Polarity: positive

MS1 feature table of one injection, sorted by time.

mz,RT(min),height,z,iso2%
447.227,2.78,1.7e4,-,-
248.223,2.78,1.2e4,-,-
492.655,2.78,7.3e3,-,-
492.449,2.78,5.4e3,-,-
443.259,2.78,5.1e3,-,-
446.260,2.78,4.8e3,-,-
146.059,2.79,7.5e3,-,-
882.565,2.79,5.9e3,1,-
273.955,2.79,5.1e3,-,-
495.767,2.79,4.9e3,-,-
441.785,2.79,4.7e3,2,-
481.495,2.79,1.1e4,2,-
359.227,2.79,7.3e3,-,-
328.222,2.80,1.0e4,-,-
481.746,2.80,9.9e3,-,-
279.092,2.80,8.6e3,-,-
555.363,2.80,5.0e3,-,-
448.258,2.80,4.9e3,-,-
533.450,2.80,3.2e4,3,-
640.739,2.80,2.8e4,-,-
799.923,2.80,2.2e4,2,-
800.168,2.80,2.0e4,-,-
609.818,2.80,1.4e4,2,-
647.728,2.80,1.0e4,-,-
400.878,2.80,8.5e3,3,-
648.124,2.80,5.4e3,-,-
419.528,2.80,5.4e3,3,-
540.115,2.80,4.7e3,-,-
799.666,2.81,1.3e4,-,-
647.930,2.81,8.7e3,-,-
406.879,2.81,8.1e3,3,-
413.544,2.81,7.8e3,-,-
539.941,2.81,7.0e3,-,-
647.526,2.81,6.3e3,-,-
458.249,2.81,5.5e3,-,-
429.729,2.81,1.8e4,2,-
398.703,2.81,8.8e3,-,-
669.551,2.81,5.6e3,-,-
505.264,2.81,5.0e3,-,-
429.481,2.82,2.2e4,2,-
469.257,2.82,1.8e4,-,-
866.951,2.82,1.3e4,2,-
628.931,2.82,1.3e4,-,-
524.276,2.82,1.2e4,-,-
629.133,2.82,1.2e4,-,-
434.733,2.82,9.0e3,-,-
585.631,2.82,7.6e3,3,-
629.331,2.82,7.0e3,-,-
548.279,2.82,7.0e3,-,-
524.113,2.82,6.4e3,-,-
380.182,2.82,6.3e3,-,-
554.302,2.82,1.5e4,3,-
443.469,2.82,1.5e4,2,-
443.719,2.82,1.4e4,-,-
590.955,2.82,1.3e4,3,-
502.234,2.82,8.4e3,3,-
519.782,2.82,7.3e3,2,-
628.731,2.82,6.7e3,-,-
415.980,2.82,6.5e3,-,-
272.933,2.82,6.4e3,-,-
521.777,2.82,5.0e3,-,-
478.264,2.82,4.7e3,-,-
513.299,2.83,8.4e3,-,-
513.053,2.83,6.5e3,-,-
587.063,2.83,6.2e3,-,-
416.235,2.83,5.8e3,-,-
586.810,2.83,5.4e3,-,-
643.835,2.83,5.3e3,2,-
670.318,2.83,1.8e4,2,-
442.557,2.83,1.3e4,3,-
682.357,2.83,1.2e4,2,-
424.161,2.83,9.3e3,-,-
809.365,2.83,6.9e3,-,-
646.841,2.83,5.4e3,-,-
766.878,2.83,4.9e3,2,-
747.908,2.84,2.9e4,2,-
476.305,2.84,2.5e4,-,-
481.260,2.84,2.1e4,1,-
511.594,2.84,1.7e4,3,-
383.946,2.84,1.0e4,-,-
384.198,2.84,7.4e3,-,-
546.279,2.84,5.9e3,-,-
663.325,2.84,5.6e3,2,-
388.217,2.84,5.5e3,-,-
492.938,2.84,5.1e3,-,-
552.960,2.84,4.7e3,-,-
489.770,2.84,4.7e3,2,-
506.234,2.84,8.7e3,1,-
451.739,2.84,8.2e3,-,-
588.768,2.84,7.9e3,-,-
607.736,2.84,6.0e3,-,-
596.312,2.84,6.0e3,-,-
459.275,2.84,4.9e3,-,-
493.285,2.84,4.8e3,-,-
418.552,2.84,4.6e3,3,-
602.323,2.85,7.4e3,-,-
473.760,2.85,5.6e3,-,-
443.201,2.85,5.6e3,-,-
231.910,2.85,5.3e3,-,-
307.481,2.85,5.1e3,-,-
645.314,2.85,1.5e4,1,-
609.318,2.85,9.3e3,-,-
542.795,2.85,8.1e3,2,-
429.267,2.85,6.7e3,2,-
498.288,2.85,4.8e3,2,-
572.021,2.85,4.6e3,-,-
608.918,2.86,1.3e4,-,-
609.117,2.86,1.3e4,-,-
601.722,2.86,1.1e4,-,-
545.279,2.86,1.0e4,-,-
761.141,2.86,8.3e3,-,-
608.719,2.86,7.9e3,-,-
760.895,2.86,7.8e3,2,-
760.643,2.86,5.3e3,1,-
565.606,2.86,2.0e4,3,-
601.518,2.86,1.2e4,-,-
645.827,2.86,9.1e3,2,-
601.317,2.86,8.6e3,-,-
430.565,2.86,8.5e3,3,-
594.617,2.86,8.5e3,3,-
601.920,2.86,6.8e3,-,-
425.434,2.86,6.6e3,-,-
541.752,2.86,6.4e3,2,-
538.282,2.86,6.1e3,2,-
400.177,2.86,6.1e3,-,-
538.528,2.86,5.8e3,-,-
587.307,2.86,5.6e3,-,-
751.645,2.86,5.0e3,-,-
590.300,2.86,4.6e3,-,-
554.264,2.87,3.0e4,3,-
629.844,2.87,2.1e4,2,-
454.239,2.87,1.6e4,3,-
500.191,2.87,1.4e4,2,-
526.308,2.87,1.2e4,2,-
751.898,2.87,1.0e4,2,-
961.426,2.87,9.9e3,-,-
333.797,2.87,9.5e3,3,-
481.219,2.87,9.5e3,2,-
552.784,2.87,6.5e3,-,-
239.966,2.87,6.1e3,-,-
425.687,2.87,5.8e3,-,-
830.892,2.87,5.6e3,2,-
519.301,2.87,5.5e3,3,-
518.916,2.87,5.5e3,-,-
625.663,2.87,2.4e4,3,-
501.601,2.87,2.2e4,3,-
758.895,2.87,1.9e4,2,-
470.252,2.87,1.2e4,-,-
777.861,2.87,9.5e3,2,-
402.940,2.87,8.9e3,-,-
785.395,2.87,8.7e3,2,-
478.985,2.87,6.8e3,2,-
638.314,2.87,6.5e3,3,-
552.534,2.87,5.1e3,-,-
582.907,2.87,5.1e3,-,-
393.953,2.88,1.2e4,-,-
785.388,2.88,8.9e3,2,-
474.909,2.88,7.6e3,3,-
728.634,2.88,6.9e3,-,-
536.584,2.88,6.2e3,3,-
570.800,2.88,5.6e3,-,-
583.113,2.88,5.4e3,-,-
728.383,2.88,5.0e3,2,-
374.228,2.89,7.5e3,-,-
402.691,2.89,7.5e3,2,-
577.553,2.89,1.5e4,2,-
577.305,2.89,1.1e4,2,-
491.756,2.89,9.6e3,-,-
502.267,2.89,8.0e3,-,-
677.995,2.89,6.7e3,3,-
681.367,2.89,5.3e3,-,-
508.747,2.90,9.3e3,-,-
509.003,2.90,8.1e3,-,-
502.514,2.90,7.4e3,-,-
272.936,2.90,5.9e3,-,-
462.742,2.90,8.8e3,-,-
588.958,2.90,7.1e3,3,-
581.308,2.90,6.0e3,-,-
581.061,2.90,5.4e3,2,-
407.957,2.90,4.7e3,-,-
407.706,2.91,1.0e4,-,-
578.310,2.91,6.7e3,2,-
542.938,2.91,5.0e3,3,-
520.331,2.91,2.1e4,1,-
525.285,2.91,1.3e4,-,-
595.067,2.92,8.7e3,2,-
594.814,2.92,7.8e3,2,-
595.323,2.92,8.0e3,-,-
591.789,2.93,2.1e4,2,-
394.862,2.93,2.0e4,3,-
583.804,2.93,1.6e4,2,-
471.258,2.93,9.0e3,-,-
236.999,2.93,5.4e3,-,-
331.649,2.93,1.9e4,2,-
532.619,2.93,1.5e4,1,-
483.762,2.93,1.1e4,2,-
477.918,2.93,1.1e4,3,-
544.315,2.93,8.3e3,2,-
526.760,2.93,7.1e3,-,-
533.287,2.93,6.7e3,-,-
526.509,2.93,6.2e3,2,-
471.008,2.93,5.9e3,-,-
608.564,2.93,5.0e3,-,-
304.211,2.93,4.9e3,-,-
541.288,2.94,1.6e4,2,-
506.507,2.94,1.3e4,2,-
465.236,2.94,6.8e3,3,-
623.920,2.94,6.4e3,-,-
355.072,2.94,5.5e3,-,-
675.010,2.94,5.4e3,3,-
605.354,2.94,5.4e3,-,-
624.116,2.94,4.9e3,-,-
231.907,2.94,4.9e3,-,-
474.290,2.94,3.3e4,1,-
591.277,2.94,3.1e4,1,10
315.116,2.94,9.5e3,2,-
256.623,2.94,6.8e3,3,-
496.284,2.94,5.8e3,-,-
554.063,2.95,1.4e4,-,-
655.080,2.95,8.4e3,2,-
279.092,2.95,8.3e3,-,-
239.969,2.95,5.8e3,-,-
613.282,2.95,5.8e3,2,-
687.142,2.95,4.7e3,-,-
671.813,2.95,1.4e4,2,-
627.306,2.95,1.3e4,2,-
554.322,2.95,9.2e3,-,-
460.860,2.95,8.5e3,3,-
738.082,2.95,7.0e3,3,-
654.827,2.95,6.4e3,2,-
443.256,2.95,6.4e3,-,-
345.897,2.95,5.5e3,-,-
499.897,2.95,4.9e3,-,-
687.350,2.95,4.9e3,-,-
443.653,2.95,4.7e3,-,-
524.268,2.95,4.6e3,-,-
272.933,2.96,6.9e3,-,-
686.944,2.96,6.0e3,-,-
456.234,2.96,4.9e3,-,-
505.775,2.96,6.4e3,-,-
505.524,2.96,6.3e3,2,-
648.793,2.96,5.4e3,-,-
544.518,2.97,1.7e4,2,-
725.352,2.97,8.5e3,3,-
232.927,2.97,5.7e3,-,-
518.281,2.97,1.5e4,-,-
544.271,2.97,1.4e4,2,-
278.618,2.97,4.9e3,-,-
503.232,2.98,3.1e4,2,-
348.473,2.98,2.4e4,3,-
514.221,2.98,1.8e4,2,-
564.358,2.98,1.4e4,1,-
734.348,2.98,1.2e4,-,-
360.212,2.98,1.1e4,-,-
541.180,2.98,1.0e4,2,-
569.307,2.98,8.3e3,-,-
361.122,2.98,7.8e3,-,-
276.126,2.98,6.7e3,-,-
532.244,2.98,6.2e3,-,-
533.192,2.98,6.0e3,1,-
494.224,2.98,5.7e3,-,-
603.350,2.98,5.0e3,-,-
374.227,2.98,1.9e4,-,-
698.960,2.98,5.6e3,-,-
698.759,2.98,5.5e3,-,-
529.233,2.98,5.1e3,-,-
645.844,2.98,5.1e3,-,-
699.158,2.98,4.8e3,-,-
673.937,2.99,2.6e4,-,-
842.162,2.99,1.4e4,2,-
673.736,2.99,1.3e4,1,-
405.523,2.99,1.2e4,-,-
612.329,2.99,1.2e4,-,-
851.942,2.99,1.2e4,2,-
459.232,2.99,1.1e4,2,-
459.479,2.99,1.1e4,-,-
535.609,2.99,7.9e3,3,-
678.103,2.99,7.2e3,-,-
670.739,2.99,5.3e3,-,-
580.949,2.99,4.7e3,3,-
579.313,2.99,4.6e3,-,-
674.136,3.00,2.5e4,-,-
561.781,3.00,1.7e4,3,-
842.414,3.00,1.7e4,-,-
674.540,3.00,9.8e3,-,-
561.615,3.00,9.0e3,3,-
558.291,3.00,8.9e3,2,-
332.217,3.00,8.4e3,-,-
681.727,3.00,7.4e3,-,-
841.908,3.00,7.3e3,1,-
318.192,3.00,7.1e3,-,-
201.123,3.00,6.8e3,-,-
670.942,3.00,6.2e3,-,-
579.505,3.00,6.0e3,-,-
671.143,3.00,5.9e3,-,-
695.856,3.00,5.6e3,-,-
671.341,3.00,4.8e3,-,-
677.858,3.00,4.7e3,-,-
674.340,3.00,1.9e4,-,-
183.185,3.00,1.2e4,-,-
611.314,3.00,1.2e4,2,-
681.524,3.00,4.7e3,-,-
524.782,3.01,9.8e3,2,-
640.374,3.01,8.4e3,2,-
342.238,3.01,6.8e3,-,-
177.951,3.01,5.3e3,-,-
198.940,3.02,1.8e4,-,-
273.955,3.02,9.3e3,-,-
304.786,3.02,1.1e4,3,-
508.028,3.02,5.9e3,-,-
463.692,3.02,5.4e3,-,-
874.396,3.03,3.2e4,1,-
456.675,3.03,3.1e4,2,-
437.702,3.03,1.7e4,-,-
607.822,3.03,1.2e4,1,-
783.853,3.03,7.6e3,2,-
636.331,3.03,8.5e3,-,-
763.179,3.03,4.7e3,-,-
830.420,3.04,1.7e4,2,-
425.203,3.04,1.1e4,2,-
566.599,3.04,1.1e4,3,-
425.450,3.04,9.6e3,-,-
636.155,3.04,5.8e3,3,-
703.840,3.04,5.6e3,-,-
566.267,3.04,4.9e3,-,-
703.585,3.04,4.7e3,2,-
547.943,3.04,4.6e3,-,-
274.137,3.05,2.9e4,2,-
547.262,3.05,7.3e3,2,-
545.564,3.05,1.5e4,3,-
540.574,3.05,7.0e3,3,-
409.677,3.05,6.7e3,-,-
646.846,3.05,5.7e3,1,-
798.865,3.06,2.3e4,2,-
360.213,3.06,1.7e4,-,-
678.863,3.06,1.4e4,2,-
527.587,3.06,8.8e3,3,-
623.331,3.06,7.4e3,-,-
400.691,3.06,7.3e3,-,-
695.820,3.06,7.1e3,2,-
623.093,3.06,6.8e3,-,-
817.840,3.06,6.7e3,2,-
927.087,3.06,6.7e3,3,-
577.307,3.06,6.5e3,3,-
514.598,3.06,6.3e3,-,-
643.330,3.06,6.3e3,2,-
809.861,3.06,6.2e3,2,-
395.947,3.06,5.9e3,-,-
558.214,3.06,5.6e3,3,-
695.571,3.06,5.3e3,2,-
177.955,3.06,5.2e3,-,-
538.239,3.06,4.7e3,-,-
790.888,3.06,9.3e3,2,-
394.180,3.06,8.0e3,-,-
201.122,3.06,6.2e3,-,-
258.215,3.07,3.0e4,2,-
515.419,3.07,2.0e4,1,-
408.212,3.07,8.8e3,1,-
255.942,3.07,8.6e3,-,-
365.156,3.07,6.3e3,-,-
609.808,3.07,4.7e3,-,-
364.649,3.08,1.5e4,-,-
691.348,3.08,8.2e3,-,-
496.591,3.08,6.0e3,-,-
491.730,3.08,1.4e4,1,-
481.569,3.08,1.4e4,3,-
576.300,3.08,1.1e4,-,-
741.183,3.08,5.7e3,-,-
239.969,3.08,5.3e3,-,-
659.949,3.08,5.1e3,-,-
634.657,3.09,2.3e4,3,-
398.704,3.09,2.2e4,2,-
736.383,3.09,1.7e4,2,-
467.000,3.09,1.4e4,-,-
362.200,3.09,1.3e4,3,-
593.318,3.09,1.3e4,2,-
652.626,3.09,1.2e4,3,-
647.301,3.09,1.2e4,3,-
480.990,3.09,1.2e4,-,-
548.282,3.09,1.1e4,-,-
503.904,3.09,1.1e4,3,-
427.484,3.09,1.1e4,2,-
647.966,3.09,9.5e3,-,-
427.732,3.09,9.2e3,-,-
666.846,3.09,8.8e3,2,-
489.971,3.09,8.4e3,-,-
476.490,3.09,8.4e3,-,-
384.593,3.09,7.5e3,-,-
741.374,3.09,7.4e3,-,-
959.460,3.09,7.4e3,2,-
695.345,3.09,7.4e3,-,-
951.474,3.09,7.3e3,2,-
654.630,3.09,6.7e3,3,-
444.905,3.09,6.7e3,-,-
476.248,3.09,6.6e3,-,-
641.978,3.09,6.4e3,3,-
490.225,3.09,6.3e3,-,-
378.432,3.09,5.8e3,-,-
445.233,3.09,5.6e3,-,-
815.416,3.09,5.1e3,2,-
